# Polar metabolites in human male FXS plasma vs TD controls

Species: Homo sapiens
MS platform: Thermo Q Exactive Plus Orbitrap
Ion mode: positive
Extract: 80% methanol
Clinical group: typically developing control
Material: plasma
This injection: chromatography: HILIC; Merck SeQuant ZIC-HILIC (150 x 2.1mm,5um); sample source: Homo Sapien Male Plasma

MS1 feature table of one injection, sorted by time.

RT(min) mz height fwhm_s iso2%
7.86 136.087 2.7e5 17 -
7.86 138.066 1.9e5 23 -
7.86 75.064 1.4e5 13 -
7.86 161.128 1.3e5 43 -
7.86 222.181 1.1e5 43 -
7.86 214.126 1.1e5 34 -
7.86 73.085 9.7e4 9 -
7.88 184.079 3.2e5 13 -
7.88 182.092 2.2e5 28 -
7.88 161.093 2.0e5 16 -
7.88 231.097 1.8e5 26 -
7.88 156.139 1.5e5 10 -
7.88 212.118 1.3e5 75 -
7.88 184.045 1.2e5 10 -
7.88 158.117 1.0e5 31 -
7.91 148.087 4.4e5 14 -
7.91 144.982 4.3e5 44 -
7.91 132.091 3.7e5 14 -
7.91 85.076 3.7e5 150 -
7.91 115.070 3.0e5 6 -
7.91 225.144 2.7e5 31 -
7.91 146.980 2.4e5 38 -
7.91 274.139 1.6e5 21 -
7.91 96.064 1.3e5 23 -
7.91 231.181 1.1e5 16 -
7.91 215.139 9.9e4 27 -
7.91 188.139 9.7e4 19 -
7.93 190.097 4.4e5 17 -
7.93 294.202 4.3e5 33 -
7.93 223.165 2.3e5 46 -
7.93 152.082 2.1e5 21 -
7.93 263.123 2.0e5 34 -
7.93 192.076 1.9e5 9 -
7.93 210.123 1.8e5 47 -
7.93 256.129 1.6e5 24 -
7.93 198.123 1.5e5 70 -
7.93 204.113 1.5e5 17 -
7.93 213.142 1.3e5 30 -
7.93 315.107 1.2e5 13 -
7.93 975.030 1.2e5 7 -
7.93 339.373 1.1e5 27 -
7.95 233.063 3.0e5 9 -
7.95 116.107 2.9e5 38 -
7.95 89.108 2.4e5 43 -
7.95 120.102 2.2e5 151 -
7.95 252.191 1.5e5 23 -
7.95 367.065 1.2e5 7 -
7.95 209.092 1.2e5 47 -
7.98 227.125 4.0e5 11 -
7.98 154.097 3.8e5 18 -
7.98 115.050 3.0e5 14 -
7.98 87.079 2.6e5 13 -
7.98 189.113 2.5e5 20 -
7.98 221.111 2.1e5 18 -
7.98 220.557 2.0e5 11 -
7.98 168.113 1.9e5 56 -
7.98 197.128 1.9e5 71 -
7.98 247.106 1.8e5 40 -
7.98 146.129 1.8e5 41 -
7.98 72.056 1.8e5 6 -
7.98 149.128 1.7e5 48 -
7.98 196.108 1.7e5 13 -
7.98 222.123 1.6e5 48 -
7.98 249.155 1.6e5 13 -
7.98 124.041 1.6e5 41 -
7.98 191.081 1.5e5 48 -
7.98 160.181 1.4e5 43 -
7.98 200.139 1.4e5 14 -
7.98 246.087 1.1e5 9 -
7.98 168.032 8.7e4 9 -
8.00 281.029 4.2e5 10 -
8.00 296.066 3.9e5 16 -
8.00 264.191 3.6e5 38 -
8.00 131.081 1.8e5 20 -
8.00 151.039 1.8e5 7 -
8.00 209.033 1.5e5 14 -
8.00 183.160 1.2e5 10 -
8.00 214.099 1.1e5 7 -
8.03 132.062 4.5e5 7 -
8.03 132.092 4.5e5 11 -
8.03 130.063 4.1e5 7 -
8.03 200.044 3.5e5 9 -
8.03 165.051 3.4e5 28 -
8.03 140.002 2.8e5 28 -
8.03 252.077 2.5e5 14 -
8.03 391.101 2.4e5 11 -
8.03 181.028 2.1e5 23 -
8.03 125.038 1.4e5 50 -
8.05 965.602 3.8e5 21 -
8.05 965.377 3.6e5 20 -
8.05 144.065 3.0e5 74 -
8.05 198.097 1.2e5 13 -
8.07 979.607 4.3e5 14 -
8.07 345.060 3.6e5 10 -
8.07 358.218 3.2e5 30 -
8.07 203.102 3.1e5 16 -
8.07 184.108 2.9e5 14 -
8.07 218.092 2.1e5 21 -
8.07 91.055 1.9e5 26 -
8.07 154.086 1.4e5 26 -
8.07 186.106 1.3e5 6 -
8.07 172.097 1.3e5 54 -
8.07 122.071 1.0e5 20 -
8.07 279.159 8.5e4 11 -
8.10 130.063 4.5e5 7 -
8.10 980.052 3.7e5 6 -
8.10 307.113 3.2e5 11 -
8.10 348.070 2.5e5 10 -
8.10 183.079 2.1e5 27 -
8.10 250.176 1.6e5 28 -
8.10 185.092 1.6e5 165 -
8.10 249.144 1.2e5 9 -
8.10 99.056 1.1e5 18 -
8.12 340.153 5.1e5 11 -
8.12 107.061 3.5e5 18 -
8.12 965.490 3.4e5 14 -
8.12 252.048 1.9e5 21 -
8.12 331.092 1.8e5 13 -
8.12 881.846 1.7e5 20 -
8.12 232.040 1.5e5 34 -
8.12 132.121 1.3e5 18 -
8.12 365.086 1.2e5 10 -
8.14 185.032 5.3e5 13 -
8.14 169.986 3.6e5 16 -
8.14 255.155 2.9e5 36 -
8.14 965.266 1.9e5 10 -
8.14 130.097 1.9e5 21 -
8.14 239.160 1.7e5 41 -
8.14 129.139 1.6e5 43 -
8.14 188.139 9.7e4 13 -
8.17 130.043 3.1e5 17 -
8.17 181.097 2.4e5 30 -
8.17 148.004 2.2e5 11 -
8.17 132.149 2.1e5 40 -
8.17 187.108 1.9e5 26 -
8.17 294.060 1.6e5 13 -
8.17 222.112 1.4e5 18 -
8.17 986.165 1.3e5 11 -
8.17 316.054 1.2e5 9 -
8.17 160.097 1.1e5 11 -
8.19 128.118 5.1e5 27 -
8.19 255.097 4.8e5 17 -
8.19 170.129 4.2e5 51 -
8.19 162.076 4.1e5 43 -
8.19 80.050 4.0e5 21 -
8.19 85.029 3.6e5 16 -
8.19 218.128 3.1e5 20 -
8.19 193.097 3.0e5 28 -
8.19 117.102 2.8e5 175 -
8.19 112.039 2.7e5 11 -
8.19 315.114 2.7e5 11 -
8.19 225.087 2.7e5 18 -
8.19 79.042 2.6e5 18 -
8.19 291.118 2.4e5 13 -
8.19 239.102 2.1e5 14 -
8.19 236.139 1.8e5 33 -
8.19 179.118 1.7e5 50 -
8.19 986.386 1.7e5 14 -
8.19 140.071 1.6e5 41 -
8.19 85.042 1.6e5 10 -
8.19 112.112 1.4e5 14 -
8.19 73.077 1.3e5 18 -
8.19 108.012 1.3e5 11 -
8.19 248.233 1.3e5 41 -
8.19 167.048 1.3e5 14 -
8.19 456.106 1.2e5 11 -
8.19 159.076 1.0e5 16 -
8.21 180.113 3.0e5 14 -
8.21 979.495 2.3e5 18 -
8.21 358.164 1.6e5 16 -
8.21 664.115 1.6e5 10 -
8.21 83.050 1.4e5 14 -
8.21 196.144 1.4e5 13 -
8.21 179.063 1.4e5 18 -
8.21 225.123 1.4e5 28 -
8.21 110.027 1.3e5 10 -
8.21 95.013 1.2e5 9 -
8.21 398.033 1.1e5 7 -
8.21 253.147 9.0e4 13 -
8.24 111.044 2.7e5 14 -
8.24 268.186 2.3e5 34 -
8.24 173.092 2.3e5 20 -
8.24 102.075 1.8e5 14 -
8.24 293.145 1.4e5 6 -
8.24 112.076 1.4e5 27 -
8.24 226.050 1.3e5 10 -
8.24 82.066 1.0e5 14 -
8.26 189.123 3.3e5 18 -
8.26 191.186 2.8e5 43 -
8.26 142.134 2.7e5 48 -
8.26 128.018 2.1e5 14 -
8.26 130.034 1.8e5 11 -
8.26 210.072 1.8e5 17 -
8.26 130.041 1.7e5 18 -
8.26 147.057 1.6e5 9 -
8.26 160.108 1.1e5 10 -
8.26 208.108 9.8e4 14 -
8.26 167.118 8.4e4 9 -
8.29 110.060 4.0e5 23 -
8.29 225.053 3.9e5 14 -
8.29 576.193 3.7e5 7 -
8.29 179.154 2.9e5 14 -
8.29 190.118 2.5e5 14 -
8.29 191.040 1.8e5 16 -
8.29 147.091 1.8e5 7 -
8.29 238.176 8.8e4 9 -
8.31 128.071 5.2e5 23 -
8.31 87.056 4.5e5 13 -
8.31 381.079 2.9e5 9 -
8.31 151.096 1.1e5 7 -
8.31 134.117 7.5e4 9 -
8.33 130.069 2.6e5 9 -
8.33 316.190 2.1e5 10 -
8.36 456.059 2.2e5 7 -
8.36 237.087 1.4e5 10 -
8.36 116.034 1.4e5 9 -
8.36 416.373 1.3e5 13 -
8.36 139.050 1.0e5 11 -
8.36 284.196 9.2e4 9 -
8.36 227.102 7.5e4 9 -
8.38 477.113 4.2e5 13 -
8.38 547.119 3.4e5 9 -
8.38 673.159 1.4e5 7 -
8.38 199.071 1.4e5 9 -
8.38 273.108 1.3e5 17 -
8.38 222.116 1.2e5 7 -
8.38 163.086 1.2e5 7 -
8.38 197.092 1.1e5 9 -
8.38 703.573 1.0e5 13 -
8.38 127.039 8.4e4 7 -
8.40 176.103 3.1e5 10 -
8.43 463.098 2.3e5 10 -
8.43 191.102 9.1e4 9 -
8.45 219.097 3.1e5 13 -
8.45 420.092 2.0e5 11 -
8.45 72.045 1.7e5 13 -
8.47 293.044 3.0e5 16 -
8.47 676.056 2.6e5 11 -
8.47 293.257 2.5e5 7 -
8.47 125.984 2.1e5 6 -
8.50 451.044 4.7e5 16 -
8.50 699.029 3.6e5 11 -
8.50 186.539 2.3e5 14 -
8.50 140.000 1.1e5 11 -
8.52 339.034 4.7e5 17 -
8.52 82.760 4.7e5 14 -
8.52 680.054 3.1e5 17 -
8.52 88.039 2.9e5 7 -
8.52 265.513 2.7e5 8 -
8.52 488.074 2.4e5 11 -
8.52 271.024 2.2e5 10 -
8.52 818.111 2.0e5 11 -
8.52 130.933 1.4e5 11 -
8.52 279.158 1.1e5 18 -
8.55 623.135 4.3e5 14 -
8.55 214.518 4.2e5 7 -
8.55 73.452 4.0e5 10 -
8.55 376.064 3.7e5 14 -
8.55 73.565 2.9e5 8 -
8.55 683.062 2.7e5 13 -
8.55 266.081 2.1e5 16 -
8.55 534.010 2.0e5 8 -
8.55 175.031 1.9e5 10 -
8.55 134.045 1.9e5 18 -
8.55 81.996 1.4e5 10 -
8.55 137.059 1.4e5 99 -
8.57 235.031 4.5e5 7 -
8.57 102.055 4.3e5 23 -
8.57 975.141 3.8e5 8 35
8.57 828.096 3.3e5 14 -
8.57 284.092 3.1e5 14 -
8.57 205.513 3.1e5 8 -
8.57 305.065 2.7e5 13 -
8.57 342.029 2.7e5 7 -
8.57 991.619 2.6e5 8 -
8.57 212.986 2.5e5 13 -
8.57 507.048 2.4e5 8 -
8.57 435.066 2.4e5 16 -
8.57 77.801 2.3e5 11 -
8.57 180.044 2.1e5 13 -
8.57 137.046 1.8e5 38 -
8.57 88.039 1.7e5 21 -
8.57 123.092 1.0e5 14 -
8.57 128.000 9.8e4 10 -
8.59 171.959 5.1e5 13 -
8.59 88.040 3.3e5 10 -
8.59 331.238 1.7e5 13 -
8.62 153.077 3.6e5 11 -
8.62 293.261 3.4e5 6 -
8.62 478.098 2.8e5 8 -
8.62 315.059 2.5e5 16 -
8.64 280.186 1.3e5 10 -
8.66 76.040 4.0e5 13 -
8.69 190.107 1.5e5 47 -
8.71 135.067 1.5e5 7 -
8.71 225.131 1.3e5 93 -
8.73 685.047 2.3e5 13 -
8.73 91.055 1.4e5 92 -
8.73 98.060 1.3e5 86 -
8.73 174.128 1.3e5 120 -
8.73 249.108 1.2e5 7 -
8.73 212.105 8.6e4 20 -
8.73 230.140 8.2e4 76 -
8.76 915.470 2.1e5 16 -
8.76 959.604 2.1e5 19 -
8.76 177.087 1.2e5 26 -
8.76 161.165 8.1e4 34 -
8.78 863.494 3.6e5 6 -
8.78 959.215 3.0e5 4 -
8.78 870.046 2.2e5 16 -
8.78 141.066 1.4e5 33 -
8.78 185.092 9.7e4 79 -
8.78 142.134 8.9e4 11 -
8.80 334.082 3.9e5 11 -
8.80 362.113 3.5e5 11 -
8.80 162.076 3.4e5 16 -
8.80 966.328 2.7e5 10 -
8.80 915.628 2.7e5 21 -
8.80 133.097 1.5e5 55 -
8.80 870.248 1.5e5 7 -
8.80 262.050 1.1e5 16 -
8.80 111.044 9.5e4 71 -
8.80 292.114 9.2e4 24 -
8.80 119.085 6.6e4 21 -
8.83 650.131 3.6e5 10 -
8.83 959.325 2.6e5 16 -
8.83 966.663 2.2e5 21 -
8.83 909.311 1.7e5 16 -
8.83 952.379 1.1e5 11 -
8.83 952.155 8.4e4 11 -
8.85 966.496 3.6e5 16 -
8.85 286.103 2.6e5 10 -
8.85 909.204 2.3e5 9 -
8.85 164.092 1.2e5 29 -
8.85 164.074 8.0e4 9 -
8.88 347.017 4.4e5 26 -
8.88 908.782 3.5e5 19 -
8.88 966.440 2.8e5 10 -
8.88 909.046 2.7e5 23 -
8.88 908.888 2.3e5 19 -
8.88 863.645 2.0e5 19 -
8.88 966.217 1.9e5 13 -
8.88 317.084 1.6e5 10 -
8.88 284.197 1.6e5 20 -
8.88 222.116 1.4e5 34 -
8.88 908.729 1.1e5 27 -
8.88 198.079 6.1e4 13 -
8.90 959.546 2.5e5 13 -
8.92 966.719 3.7e5 19 -
8.92 959.493 3.4e5 19 -
8.92 915.838 3.1e5 7 -
8.92 915.891 2.1e5 23 -
8.92 966.273 2.0e5 24 -
8.92 307.113 1.4e5 10 -
8.92 218.113 7.7e4 7 -
8.92 249.144 7.3e4 63 -
8.92 180.138 6.9e4 35 -
8.95 966.774 1.7e5 23 -
8.95 195.106 1.5e5 36 -
8.95 302.019 1.1e5 20 -
8.95 376.993 9.4e4 16 -
8.95 333.168 7.1e4 10 -
8.95 355.074 6.0e4 7 -
8.97 351.011 3.1e5 9 -
8.97 428.275 1.2e5 60 -
8.97 143.154 1.0e5 83 -
8.97 153.066 7.8e4 68 -
8.97 140.070 7.5e4 33 -
8.97 344.014 7.0e4 14 -
9.00 915.522 1.7e5 23 -
9.00 869.896 1.7e5 26 -
9.00 869.948 1.5e5 19 -
9.00 371.997 6.1e4 9 -
9.02 110.071 3.4e5 73 -
9.02 88.112 2.4e5 43 -
9.02 316.190 1.8e5 13 -
9.02 966.830 1.6e5 23 -
9.02 124.041 1.3e5 29 -
9.02 125.107 8.9e4 75 -
9.02 428.036 8.7e4 20 -
9.04 205.082 2.1e5 12 -
9.04 915.944 1.2e5 33 -
9.04 170.092 1.1e5 34 -
9.04 134.081 7.8e4 62 -
9.04 142.134 7.6e4 61 -
9.07 298.101 2.0e5 10 -
9.07 959.270 1.7e5 37 -
9.07 231.134 1.1e5 83 -
9.07 139.106 1.1e5 86 -
9.07 139.050 1.1e5 78 -
9.07 489.114 9.7e4 6 -
9.07 199.119 9.2e4 12 -
9.07 119.085 7.2e4 16 -
9.07 173.092 7.0e4 50 -
9.07 204.087 6.9e4 58 -
9.09 212.043 1.5e5 12 -
9.09 255.046 1.4e5 16 -
9.09 367.991 7.5e4 14 -
9.09 138.055 7.4e4 71 -
9.09 163.133 6.0e4 10 -
